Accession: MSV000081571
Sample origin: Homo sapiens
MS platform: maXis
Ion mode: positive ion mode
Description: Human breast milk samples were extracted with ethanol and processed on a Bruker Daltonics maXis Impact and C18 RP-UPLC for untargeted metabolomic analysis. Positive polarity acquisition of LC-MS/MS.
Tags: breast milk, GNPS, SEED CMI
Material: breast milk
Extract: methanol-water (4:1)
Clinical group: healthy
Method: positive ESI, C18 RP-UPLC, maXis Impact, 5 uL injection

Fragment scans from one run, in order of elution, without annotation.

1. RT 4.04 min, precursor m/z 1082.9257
110.0741 63
169.1345 70
197.1298 54
211.1471 43
228.1384 48
258.1113 48
280.1665 67
298.1753 66
356.1943 59
426.2373 71
470.2710 52
485.2388 100
572.3322 64
598.3140 61
666.3666 53
711.3957 75
729.4084 41
758.4211 70
758.9231 49
784.9424 71
839.4434 62
839.9517 44
862.4810 89
863.4827 45
938.5310 52
1043.0621 58
1052.0641 41
1082.9351 66

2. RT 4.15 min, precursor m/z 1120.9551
199.1838 51
227.1765 48
230.1147 40
243.1068 38
280.1701 39
298.1752 38
358.2402 39
415.2574 41
426.2330 55
448.2285 64
469.2747 46
572.3274 38
572.8359 46
578.3139 36
581.2927 38
598.3168 59
694.3674 38
711.3990 65
729.4033 42
784.9384 76
785.4451 66
814.4614 41
862.4772 100
863.4778 58
895.9882 47
896.4954 54
933.5089 36
1120.9536 59

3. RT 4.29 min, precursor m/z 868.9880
119.0821 29
136.0774 30
169.1342 39
183.1492 38
199.1790 85
205.1181 76
211.1447 35
227.1762 100
230.1137 36
243.1109 29
280.1659 80
282.1817 38
298.1804 32
365.2058 40
372.1553 25
415.2555 27
426.2364 43
448.2283 63
468.2021 24
485.2365 29
519.2649 29
572.3280 25
691.3511 30
729.4061 47
814.9673 26
824.4800 25
862.4743 53
863.4808 30

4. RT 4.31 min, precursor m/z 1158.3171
169.1328 18
197.1267 19
199.1795 76
205.1196 19
227.1743 100
230.1125 19
243.1088 29
261.1222 21
280.1665 25
372.1498 18
415.2563 21
426.2364 47
577.3080 21
578.2968 21
598.3177 21
691.3536 18
711.3983 28
729.4083 20
784.9416 31
785.4360 41
785.9464 25
862.4794 52
863.4865 22
937.5594 22
953.0256 32
1143.6448 58
1144.6520 45
1158.3138 65

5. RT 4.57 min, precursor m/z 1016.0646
143.1183 45
169.1346 100
183.1479 47
197.1282 83
205.1182 41
211.1456 30
230.1138 24
252.1081 25
268.1653 32
280.1667 39
282.1834 26
325.1865 88
326.1945 24
365.2050 25
396.2235 85
415.2541 26
426.2324 28
448.2354 31
509.3091 55
572.3283 52
572.8323 31
622.3898 39
666.3578 24
729.4111 37
862.4743 46
973.2844 30
973.5408 30
973.7868 31

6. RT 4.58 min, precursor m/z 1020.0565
143.1202 28
169.1349 40
171.1138 21
183.1498 37
185.1299 19
195.0764 19
197.1292 68
211.1414 27
230.1157 20
268.1640 34
282.1841 17
299.1765 21
313.1833 18
325.1879 100
326.1913 21
365.2056 18
396.2252 53
397.2283 22
415.2518 25
448.2239 20
509.3072 42
622.3932 24
623.3948 16
862.4846 17
940.5492 16
977.0363 16
977.5116 18
977.7730 20

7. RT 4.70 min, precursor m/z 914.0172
110.0703 32
169.1341 32
183.1490 49
185.1276 46
205.1173 37
211.1446 45
212.1422 34
226.1186 100
228.1299 25
233.1293 30
243.1421 29
280.1635 28
282.1788 43
298.2127 32
323.1695 56
325.1871 35
354.1751 86
395.2641 33
426.2356 25
436.2528 32
572.8300 28
620.3713 51
717.4151 25
729.4104 27
862.4689 34
873.5674 25
889.5138 24
890.0244 38

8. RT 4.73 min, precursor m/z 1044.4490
136.0756 33
183.1479 46
185.1292 37
198.1223 26
226.1184 85
226.1575 27
227.1183 31
228.1333 31
243.1438 32
245.1299 28
261.1242 29
280.1673 28
298.1764 35
298.2142 28
323.1709 34
354.1755 100
426.2318 26
453.2474 33
552.3137 34
572.3253 29
604.3313 36
729.4082 31
862.4743 35
873.5696 26
890.0287 41
906.4957 27
1038.1200 35
1038.6278 28

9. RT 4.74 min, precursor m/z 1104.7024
115.0858 15
169.0960 23
183.1487 29
211.1452 37
217.1335 16
226.1178 100
227.1059 20
233.1246 19
245.1265 20
268.1652 36
282.1793 21
318.1425 22
340.1599 36
367.2335 15
368.2378 14
410.2418 46
437.2184 24
453.2469 28
465.2152 14
473.2340 30
480.3152 20
566.3246 29
677.3917 15
973.4973 19
973.9950 19
1071.5609 26
1072.0558 29
1072.5638 39

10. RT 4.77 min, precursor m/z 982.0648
129.0994 28
136.0746 16
169.0961 15
169.1334 23
183.1509 33
200.1393 16
211.1441 36
217.1314 17
226.1174 100
227.1208 20
233.1266 15
245.1296 30
261.1205 16
277.1525 15
282.1791 16
318.1461 20
340.1594 20
367.2356 16
410.2433 20
436.2550 15
437.2176 25
473.2416 17
566.3246 15
579.3027 16
677.3943 21
816.6466 27
872.9243 28
974.0046 20

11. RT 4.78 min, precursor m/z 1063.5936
101.0794 6
183.1543 24
198.1261 14
211.1419 10
215.1391 7
226.1196 59
227.1227 15
230.1200 7
231.0993 8
261.1095 7
323.1699 6
324.2340 5
327.1594 14
328.1442 14
345.1758 100
346.1784 12
408.2284 10
409.2649 7
436.2587 20
452.2846 6
453.2449 10
555.3081 8
686.3585 9
713.3606 6
780.4381 8
781.4391 6
838.9302 7
956.8781 7

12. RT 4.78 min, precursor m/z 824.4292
120.0815 17
129.1003 34
136.0793 19
169.0958 27
169.1324 18
183.1486 53
197.1322 14
198.1239 21
211.1472 37
212.1458 14
226.1190 100
227.1023 31
245.1273 25
261.1208 16
268.1668 29
318.1480 27
324.2268 15
340.1598 28
340.1759 26
367.2312 15
410.2378 25
436.2520 15
437.2164 31
480.3156 21
566.3282 15
578.2990 19
668.0530 20
776.4712 14

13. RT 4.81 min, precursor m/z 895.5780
169.0972 34
183.1496 49
211.1434 63
217.1346 23
226.1174 100
227.1170 21
233.1273 30
244.1627 31
245.1274 41
268.1642 28
282.1838 16
318.1422 23
340.1622 33
344.1911 21
367.2355 30
410.2399 31
453.2448 30
465.2087 21
473.2436 24
479.2697 16
480.3171 19
566.3308 32
578.2974 21
578.3235 23
584.8141 30
600.2676 19
677.4029 16
889.5482 22

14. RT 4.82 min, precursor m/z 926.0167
129.1020 10
183.1486 41
198.1236 32
211.1429 28
217.1260 9
226.1206 100
227.1236 11
233.1292 10
248.1215 10
282.1837 11
305.1649 12
323.1691 12
328.1534 16
339.1949 9
345.1758 87
346.1767 13
359.1917 13
408.2644 14
436.2570 17
486.2368 12
503.2285 10
507.2296 10
556.3247 10
566.3245 9
614.2866 10
640.3731 12
713.3629 11
923.0007 10

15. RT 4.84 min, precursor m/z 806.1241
120.0789 12
129.1038 18
136.0755 19
169.0964 17
183.1492 37
185.0929 17
198.1225 14
199.1090 17
211.1478 28
226.1176 100
233.1271 23
240.1333 16
245.1311 21
268.1689 22
269.1718 15
340.1663 38
344.1993 18
367.2318 13
410.2433 34
411.2475 16
437.2149 17
453.2487 12
468.2630 12
473.2424 20
566.3310 12
578.2910 22
600.2753 31
776.4677 16

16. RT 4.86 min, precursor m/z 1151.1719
169.0959 24
183.1490 58
198.1203 23
211.1435 59
226.1184 100
227.1208 28
233.1279 21
245.1277 27
261.1229 21
268.1681 33
318.1434 22
340.1644 46
344.1974 25
367.2352 45
410.2399 50
453.2520 38
465.2117 23
473.2416 22
566.3205 21
578.2972 28
584.3088 35
584.8076 24
776.4638 20
788.4266 19
889.5532 25
924.4642 18
942.4948 20
1127.1539 22

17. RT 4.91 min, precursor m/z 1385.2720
183.1497 7
198.1236 10
204.0869 8
226.1198 50
227.1267 5
231.1109 8
248.1290 8
257.1271 8
323.1729 9
327.1612 13
328.1460 5
345.1761 100
346.1755 18
408.2583 5
436.2532 17
437.2451 6
470.2663 5
507.2400 5
555.3101 24
556.3107 7
598.2849 9
763.4157 5
780.4240 32
780.5032 5
781.4261 10
782.4156 7
1054.8428 5
1385.2677 21

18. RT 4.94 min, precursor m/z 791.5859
120.0796 13
129.1008 11
183.1499 56
198.1240 30
211.1434 34
226.1186 100
227.1203 15
230.1137 24
231.0990 14
245.1266 22
294.1807 12
323.1706 11
328.1501 15
339.2029 16
345.1756 79
346.1779 12
408.2638 17
436.2546 21
444.2310 19
452.2874 13
470.2440 14
484.7885 11
507.2253 27
555.3032 13
584.3442 12
640.3834 23
753.4484 25
780.4221 11

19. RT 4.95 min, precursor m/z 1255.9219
115.0895 5
183.1493 14
198.1239 10
200.1151 6
211.1435 7
226.1190 43
257.1281 5
277.1292 5
323.1712 31
327.1658 11
339.2032 6
341.1788 14
342.1811 7
408.2682 6
436.2560 18
437.2543 6
438.2340 100
439.2374 25
440.2380 6
470.2432 7
511.2842 11
551.3154 6
598.3002 8
624.3684 17
938.9888 6
946.5446 5
1059.6251 6
1060.6177 6

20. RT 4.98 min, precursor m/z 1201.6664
115.0882 12
183.1485 15
198.1229 12
211.1434 28
217.1336 10
226.1185 100
227.1282 14
257.1194 12
323.1704 19
327.1708 27
339.1982 16
342.1810 11
422.2379 11
436.2515 41
440.2461 18
469.2765 24
470.2811 11
511.2900 27
598.3116 10
624.3733 34
625.3752 14
687.3790 44
687.8804 63
688.3843 17
697.3651 11
946.5385 12
1059.6216 26
1190.1960 11

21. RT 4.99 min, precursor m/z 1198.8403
115.0875 15
183.1502 16
198.1241 11
211.1438 34
226.1179 100
226.1506 13
227.1234 13
244.1663 18
257.1218 12
323.1707 23
327.1645 23
436.2556 42
440.2520 19
453.2420 12
469.2749 18
470.2347 13
511.2852 20
598.3017 16
624.3718 17
687.3817 44
687.8847 32
688.3875 16
697.3703 16
893.4824 12
946.5274 15
1059.6044 13
1060.6278 14
1190.1647 12

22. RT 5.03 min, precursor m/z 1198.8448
169.1329 22
183.1485 36
198.1239 34
199.1098 19
211.1426 52
212.1485 19
226.1187 100
309.1508 18
323.1731 36
327.1670 30
388.1662 25
422.2365 19
436.2575 48
440.2518 20
511.2908 33
533.2988 20
598.3068 29
624.3742 40
663.4183 21
687.3828 43
687.8849 22
688.3797 18
697.3726 24
834.5022 18
905.4777 25
946.5370 24
1059.6172 37
1060.6449 18

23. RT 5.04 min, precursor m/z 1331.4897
183.1466 5
198.1241 5
211.1437 6
226.1185 50
248.1226 5
327.1657 11
345.1769 100
346.1814 14
408.2649 4
427.2418 5
436.2576 21
438.3088 4
540.3253 5
555.3093 15
598.3040 4
755.4349 5
780.4256 30
781.4236 11

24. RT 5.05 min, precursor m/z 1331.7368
183.1509 8
197.1287 6
198.1257 6
211.1465 4
226.1175 53
227.1199 12
231.1150 7
248.1260 7
310.2079 5
323.1684 9
327.1670 9
328.1692 6
339.2036 5
345.1770 100
346.1791 22
408.2542 6
436.2542 31
437.2609 5
487.2442 4
507.2236 5
527.3209 5
540.3237 6
555.3118 14
556.3117 4
755.4427 6
780.4242 25
781.4300 13
782.4138 4

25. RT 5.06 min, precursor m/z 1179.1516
101.0726 9
183.1504 30
198.1220 14
211.1422 34
226.1182 100
227.1232 9
323.1703 24
327.1697 8
328.1677 9
341.1834 52
342.1860 11
397.2239 8
436.2560 31
437.2590 13
453.2439 11
487.2730 8
493.2704 11
511.2850 20
565.3091 8
598.2964 10
624.3682 16
663.4268 8
697.3687 8
788.4127 9
834.5067 8
862.4775 9
905.4854 12
1059.6212 13

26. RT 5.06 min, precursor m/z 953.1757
115.0864 19
129.1011 19
169.1334 28
183.1489 60
197.1299 14
198.1226 18
211.1433 46
226.1171 100
227.1026 15
233.1294 23
261.1203 16
280.1632 21
323.1695 54
325.1837 14
327.1669 16
354.1800 20
355.1801 16
388.1642 15
436.2529 48
453.2483 17
470.2399 17
511.2863 22
519.2784 15
572.3307 20
624.3664 32
697.3682 18
862.4791 16
873.5574 15

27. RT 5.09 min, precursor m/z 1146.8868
183.1488 38
197.1290 25
198.1277 14
203.1206 32
211.1447 34
226.1183 100
231.1118 15
298.1757 15
309.1548 17
323.1672 24
327.1654 24
354.1781 15
426.2345 15
436.2528 38
437.2518 16
438.3049 14
453.2437 15
470.2452 25
507.2210 18
511.2859 20
598.3150 19
624.3758 22
836.5301 17
946.5298 16
1059.6072 17
1060.6123 15
1143.6516 26
1144.6515 21

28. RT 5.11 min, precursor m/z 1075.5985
110.0708 14
129.1008 15
169.1334 16
183.1484 42
198.1241 21
211.1438 38
226.1190 100
226.1547 16
245.1283 13
309.1555 15
323.1715 45
327.1656 15
339.2044 19
354.1777 28
356.1922 12
408.2548 12
436.2541 31
440.2473 21
452.2774 13
507.2286 21
511.2821 29
533.3076 14
572.3247 14
598.3010 23
624.3693 15
663.4193 13
862.4734 12
1059.6241 14

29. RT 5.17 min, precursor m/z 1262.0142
155.1173 31
169.1349 17
183.1473 75
197.1281 28
203.1210 54
211.1441 63
226.1190 100
226.1577 21
231.1148 25
309.1506 17
310.2122 22
323.1701 44
327.1642 26
328.1669 22
339.2019 20
436.2544 92
438.3105 17
440.2517 17
470.2419 28
507.2244 16
511.2914 25
598.3014 36
624.3694 29
697.3713 26
836.5197 28
1059.6182 40
1060.6172 20
1143.6482 24

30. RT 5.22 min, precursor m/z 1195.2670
183.1486 62
185.0903 22
198.1231 27
211.1418 71
226.1169 100
268.1293 77
280.1656 25
286.1377 50
323.1690 36
342.1830 24
371.2298 27
381.2116 57
399.2236 70
408.2580 24
426.2318 27
436.2531 69
470.2488 20
471.2441 22
511.2878 45
572.3262 25
598.3027 27
624.3679 31
697.3673 26
946.5299 20
1059.6110 32
1060.6002 24
1143.6616 44
1144.6498 22

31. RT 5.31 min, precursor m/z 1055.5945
155.1165 26
183.1480 45
198.1232 20
203.1204 45
211.1438 32
226.1180 100
231.1169 16
242.1821 14
257.1267 16
310.2094 15
323.1734 33
339.2071 22
354.1747 21
388.1639 15
426.2364 15
436.2605 30
438.3018 20
453.2464 26
507.2183 20
511.2875 18
527.3239 15
598.3099 22
624.3729 26
625.3758 19
663.4159 17
729.4018 18
836.5241 15
912.5160 15

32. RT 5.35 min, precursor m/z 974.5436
101.0712 16
169.1355 17
183.1486 42
198.1207 29
203.1227 23
211.1476 17
217.1318 16
226.1176 100
257.1281 33
323.1707 52
339.1990 18
353.2220 17
354.1742 32
355.1825 17
436.2570 22
448.2347 31
453.2423 19
511.2961 36
533.3174 18
553.3141 16
598.3143 26
624.3682 19
625.3733 18
648.4583 16
663.4365 17
698.3760 20
813.4531 19
890.0258 15

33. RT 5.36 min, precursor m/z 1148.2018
115.0876 22
183.1493 41
197.1281 18
203.1199 27
211.1436 57
226.1178 100
226.1502 16
229.1360 18
260.1062 21
310.2150 22
323.1746 23
328.1667 17
342.1824 16
388.1641 20
436.2508 28
470.2694 18
511.2821 18
534.3682 20
572.3284 16
598.2936 19
624.3715 41
697.3731 21
862.4745 23
905.4935 18
906.4895 17
946.5302 20
1059.6088 25
1143.6411 30

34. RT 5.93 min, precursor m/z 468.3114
104.1079 9
105.1107 6
119.0822 6
124.9989 23
162.9853 8
177.0105 6
184.0728 100
185.0697 7
216.0133 6
246.0320 7
273.9407 6
278.9357 8
288.8816 7
294.9049 8
313.0729 6
318.9518 5
330.9777 10
336.4166 7
389.9499 7
413.8115 8

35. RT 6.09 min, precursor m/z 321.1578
99.0287 7
100.9885 8
124.0867 6
130.9988 10
137.0139 5
149.0103 40
151.0166 5
155.0874 6
167.0223 25
174.9158 6
197.0140 5
199.1429 5
211.0997 15
216.0233 5
229.1088 18
230.0804 6
247.1200 93
248.1244 12
265.1298 100
266.1406 15
269.1375 5
270.0626 7
283.1424 22
299.0976 6
303.1419 7
303.2242 6
319.2300 6
321.1586 7

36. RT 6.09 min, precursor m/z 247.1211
84.9601 9
85.1026 8
121.0984 8
130.9324 7
132.0437 8
139.0084 9
148.0104 7
149.0107 12
167.0237 14
169.1452 11
180.0631 9
195.1205 11
199.0639 6
201.0050 7
211.1006 36
215.0231 11
223.0851 8
229.1139 24
230.1095 12
247.1199 100

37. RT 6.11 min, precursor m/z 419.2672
211.1015 9
229.1121 16
247.1220 56
248.1257 5
265.1325 100
266.1353 10
283.1440 10

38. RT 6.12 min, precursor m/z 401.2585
211.1008 10
229.1113 16
247.1213 48
248.1260 7
249.1532 7
265.1324 100
266.1354 5
283.1410 9

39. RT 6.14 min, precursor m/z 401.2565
167.0254 4
211.0967 10
229.1107 23
247.1217 61
248.1205 6
265.1316 100
266.1357 13
283.1425 7
327.1869 7
385.2784 5

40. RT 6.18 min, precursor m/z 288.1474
81.0717 5
84.9625 6
122.0768 5
143.0421 5
152.9898 7
172.1064 5
177.1232 5
192.1807 6
199.0094 7
211.1037 17
228.9316 8
229.1147 16
230.1154 10
237.0659 5
242.1832 5
246.9925 6
247.0911 5
247.1212 62
248.1298 11
249.1515 6
251.1143 6
263.0959 5
265.1321 100
281.1224 5
283.1406 9

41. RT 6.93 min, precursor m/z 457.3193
239.1329 13
257.1422 24
275.1523 100
276.1555 13
277.1854 6
293.1627 49
294.1668 7
311.1718 6

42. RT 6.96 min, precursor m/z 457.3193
239.1317 11
257.1417 20
275.1525 100
276.1563 12
277.1844 6
293.1628 41
294.1666 4
311.1744 6

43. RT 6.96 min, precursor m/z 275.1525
91.0523 1
133.0181 1
155.0384 1
191.0138 1
215.0949 2
221.9987 1
223.1570 1
233.1001 2
239.1322 17
240.1363 3
241.1590 3
242.1649 2
256.0936 2
256.1789 1
257.1394 29
258.1453 8
258.1766 1
259.1476 3
275.1533 100

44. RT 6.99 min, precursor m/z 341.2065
105.0362 7
116.9746 10
125.9833 5
133.0966 8
141.9989 8
145.1027 5
159.0008 11
163.0254 6
165.0102 6
170.9947 8
179.0488 5
184.0420 6
187.0007 6
189.0063 18
191.0206 5
205.0329 5
227.0815 7
239.1305 9
248.0788 6
255.0811 6
257.1472 18
275.1525 100
276.1577 11
293.1603 35
294.1635 6
297.1502 6
339.1843 5
341.2047 33

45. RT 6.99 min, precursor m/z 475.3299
239.1316 12
257.1413 20
275.1523 100
276.1570 14
293.1625 53
294.1620 7
295.1670 5
311.1705 9

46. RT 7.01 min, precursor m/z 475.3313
239.1342 7
257.1412 24
275.1538 100
276.1585 16
293.1630 49
473.3408 5

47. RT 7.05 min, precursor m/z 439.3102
239.1326 11
257.1416 18
258.1458 6
275.1529 100
276.1569 13
293.1609 48
294.1711 6
311.1807 5

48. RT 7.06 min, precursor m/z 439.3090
201.0198 4
239.1303 22
257.1406 22
275.1544 100
276.1569 16
293.1624 54
311.1711 11
359.2388 5

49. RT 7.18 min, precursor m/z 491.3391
265.1476 17
283.1568 43
284.1592 6
301.1673 100
302.1723 14

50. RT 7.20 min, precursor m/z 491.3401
191.0399 6
224.0554 6
265.1472 13
283.1579 46
284.1590 4
285.1645 5
285.2354 5
301.1692 100
302.1673 16
303.1844 7

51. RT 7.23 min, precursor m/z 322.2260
97.0650 6
98.9771 7
112.0236 5
124.0310 6
130.9989 20
139.0370 6
149.0115 18
152.0428 6
167.0270 16
174.9911 7
180.9996 6
182.9984 10
189.0742 5
190.0452 6
212.8574 6
223.0501 23
255.0677 5
265.1540 8
267.1619 19
283.1659 11
285.1749 14
285.2430 9
286.1794 8
298.1226 12
301.1551 6
303.1838 100
303.2264 5
304.1843 8
